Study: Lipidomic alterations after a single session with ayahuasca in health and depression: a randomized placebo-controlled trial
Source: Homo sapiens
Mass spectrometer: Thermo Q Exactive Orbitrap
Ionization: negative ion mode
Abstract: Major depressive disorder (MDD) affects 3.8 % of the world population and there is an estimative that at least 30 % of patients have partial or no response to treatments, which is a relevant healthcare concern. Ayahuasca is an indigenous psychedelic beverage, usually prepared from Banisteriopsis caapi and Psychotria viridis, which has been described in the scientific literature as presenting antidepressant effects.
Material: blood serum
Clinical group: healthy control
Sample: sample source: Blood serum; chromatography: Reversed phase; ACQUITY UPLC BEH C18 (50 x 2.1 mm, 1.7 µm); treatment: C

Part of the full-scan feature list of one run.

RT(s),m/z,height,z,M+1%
652,440.9495,2.6e5,-,-
652,216.9890,2.4e5,-,-
652,623.5727,5.0e5,-,-
652,285.2075,2.6e5,-,-
652,592.9218,2.4e5,-,-
652,371.1710,2.2e5,-,-
653,655.5082,4.6e5,-,-
653,605.4627,4.1e5,-,-
654,456.9347,2.4e5,-,-
654,264.1607,2.4e5,-,-
654,483.0015,2.2e5,-,-
655,686.5690,3.9e5,-,-
655,509.3535,3.8e5,-,-
655,494.5026,3.5e5,-,-
655,549.3651,2.3e5,-,-
655,372.8866,2.3e5,-,-
655,487.2902,2.1e5,-,-
655,408.1902,2.1e5,-,-
655,402.9979,2.0e5,-,-
655,198.9756,1.8e5,-,-
656,529.4628,4.9e5,-,-
656,791.7496,3.5e5,-,-
656,764.5240,3.3e5,-,-
656,747.7232,3.3e5,-,-
656,661.5264,2.8e5,-,-
656,651.2468,2.6e5,-,-
656,500.9166,2.5e5,-,-
656,104.3034,1.5e5,-,-
657,433.2083,3.4e5,-,-
657,211.1341,2.2e5,-,-
657,373.0107,1.9e5,-,-
657,127.0401,1.9e5,-,-
657,394.9792,4.3e5,-,-
657,199.0528,2.5e5,-,-
659,202.9970,2.8e5,-,-
659,125.0431,2.7e5,-,-
659,429.2128,2.2e5,-,-
659,391.1976,2.1e5,-,-
659,437.4366,4.6e5,-,-
659,654.5799,4.5e5,1,47
659,949.8551,4.4e5,-,-
659,369.3012,3.2e5,-,-
659,416.9757,2.8e5,-,-
659,183.0330,2.7e5,-,-
659,141.0618,2.2e5,-,-
659,387.1664,2.0e5,-,-
660,141.0111,3.6e5,-,-
660,492.9624,2.9e5,-,-
660,405.2677,2.3e5,-,-
660,347.1713,2.1e5,-,-
661,682.5921,5.0e5,-,-
661,627.5601,4.1e5,-,-
661,709.6101,2.5e5,-,-
661,215.1290,2.2e5,-,-
661,489.2706,2.0e5,-,-
661,303.1815,1.7e5,-,-
662,461.2399,2.5e5,-,-
662,395.3896,2.3e5,-,-
662,478.9863,2.3e5,-,-
662,383.2805,2.2e5,-,-
662,656.5775,2.9e5,-,-
662,323.2208,2.7e5,-,-
662,287.1139,2.1e5,-,-
663,292.9463,2.4e5,-,-
663,497.1677,2.2e5,-,-
664,931.5144,2.6e5,-,-
664,217.0879,2.1e5,-,-
664,694.6360,3.8e5,-,-
664,151.0400,3.3e5,-,-
664,433.2082,3.0e5,-,-
664,982.5621,2.5e5,-,-
665,914.5600,4.0e5,1,53
665,772.5293,3.3e5,-,-
665,280.9792,2.6e5,-,-
665,643.5547,2.2e5,-,-
665,546.2590,2.1e5,-,-
665,854.5336,2.0e5,-,-
666,711.6259,2.9e5,-,-
666,889.5134,2.9e5,-,-
666,318.0371,2.8e5,-,-
666,789.7704,2.8e5,-,-
666,447.2713,2.6e5,-,-
666,853.5332,2.0e5,-,-
666,749.5530,5.1e5,1,51
666,199.0456,4.7e5,-,-
666,684.6094,4.7e5,-,-
666,839.5750,4.6e5,-,-
666,603.2515,3.5e5,-,-
666,487.2914,3.1e5,-,-
666,776.5757,2.7e5,-,-
666,358.9620,2.4e5,-,-
666,325.2385,2.3e5,-,-
666,188.0354,2.1e5,-,-
666,429.2129,1.9e5,-,-
667,301.0108,3.3e5,-,-
667,469.0295,3.2e5,-,-
667,919.5686,3.1e5,-,-
667,380.0330,2.1e5,-,-
667,396.9831,2.0e5,-,-
667,457.9990,1.9e5,-,-
668,1042.5298,4.9e5,-,-
668,980.5641,4.8e5,-,-
668,882.6250,3.1e5,-,-
668,740.5247,3.0e5,-,-
668,209.0672,2.9e5,-,-
668,213.0154,2.2e5,-,-
668,269.1398,1.8e5,-,-
668,373.2234,1.8e5,-,-
669,937.5954,3.6e5,-,-
669,478.9347,1.7e5,-,-
669,211.1341,2.8e5,-,-
669,834.5458,2.4e5,-,-
670,987.5989,4.4e5,-,-
670,760.7638,4.0e5,-,-
670,417.2500,2.5e5,-,-
670,257.2126,2.4e5,-,-
670,1004.6097,2.3e5,-,-
670,301.0777,2.0e5,-,-
670,377.2183,2.0e5,-,-
671,1003.5529,5.0e5,1,70
671,701.5946,4.4e5,1,58
671,503.2864,2.9e5,-,-
671,459.3272,2.6e5,-,-
671,1006.5819,2.5e5,-,-
671,1043.5288,2.5e5,-,-
671,549.5256,2.3e5,-,-
671,338.2400,2.2e5,-,-
671,294.1795,2.2e5,-,-
672,1007.5848,3.0e5,-,-
672,204.0001,2.6e5,-,-
672,150.0018,2.2e5,-,-
672,405.2133,2.0e5,-,-
672,615.2693,1.9e5,-,-
672,867.6088,5.1e5,-,-
672,833.5452,5.0e5,-,-
672,962.5545,3.3e5,-,-
672,926.5796,3.1e5,-,-
672,319.1400,2.2e5,-,-
673,881.6216,4.4e5,-,-
673,141.0111,3.6e5,-,-
673,592.6124,3.5e5,-,-
673,1076.5943,2.8e5,-,-
673,309.2054,2.7e5,-,-
673,367.2856,1.9e5,-,-
674,981.5616,4.3e5,-,-
674,747.5824,3.8e5,-,-
674,925.5774,4.4e5,-,-
674,1003.6072,3.9e5,-,-
674,963.5525,3.6e5,-,-
674,804.5164,3.1e5,-,-
674,807.6212,3.0e5,-,-
674,102.8508,1.8e5,-,-
675,802.8105,3.5e5,-,-
675,396.9832,2.1e5,-,-
677,871.5929,4.2e5,1,64
677,931.6073,3.2e5,-,-
677,805.5208,3.0e5,-,-
677,898.6110,3.0e5,-,-
677,775.5533,2.2e5,-,-
677,216.9177,2.2e5,-,-
677,961.5525,4.8e5,-,-
677,775.5395,4.1e5,-,-
677,850.6336,3.4e5,-,-
677,141.0111,3.4e5,-,-
677,479.4837,3.1e5,-,-
677,1111.5687,3.1e5,1,73
677,313.1297,2.4e5,-,-
677,843.5949,2.2e5,-,-
677,700.6180,2.2e5,-,-
677,453.3952,2.2e5,-,-
677,203.0297,2.0e5,-,-
677,494.5030,1.7e5,-,-
678,841.5900,5.0e5,-,-
678,859.6174,2.7e5,-,-
678,977.9234,2.4e5,-,-
678,627.0189,2.2e5,-,-
678,141.0616,1.9e5,-,-
679,102.8507,1.9e5,-,-
679,285.1711,1.6e5,-,-
679,358.9619,3.0e5,-,-
679,358.9461,2.5e5,-,-
679,1075.5932,2.3e5,-,-
679,399.2034,2.2e5,-,-
679,355.2855,2.1e5,-,-
679,197.0535,2.0e5,-,-
680,842.5924,4.1e5,-,-
680,843.8538,3.6e5,-,-
680,141.0226,3.5e5,-,-
680,724.5197,2.2e5,-,-
680,445.2082,1.9e5,-,-
681,287.0448,2.5e5,-,-
681,229.1809,2.2e5,-,-
681,437.0266,2.1e5,-,-
681,144.1110,2.1e5,-,-
681,135.0452,2.0e5,-,-
681,150.0018,2.0e5,-,-
681,224.0234,2.0e5,-,-
681,215.0100,1.7e5,-,-
681,545.3330,1.7e5,-,-
682,699.6151,4.4e5,-,-
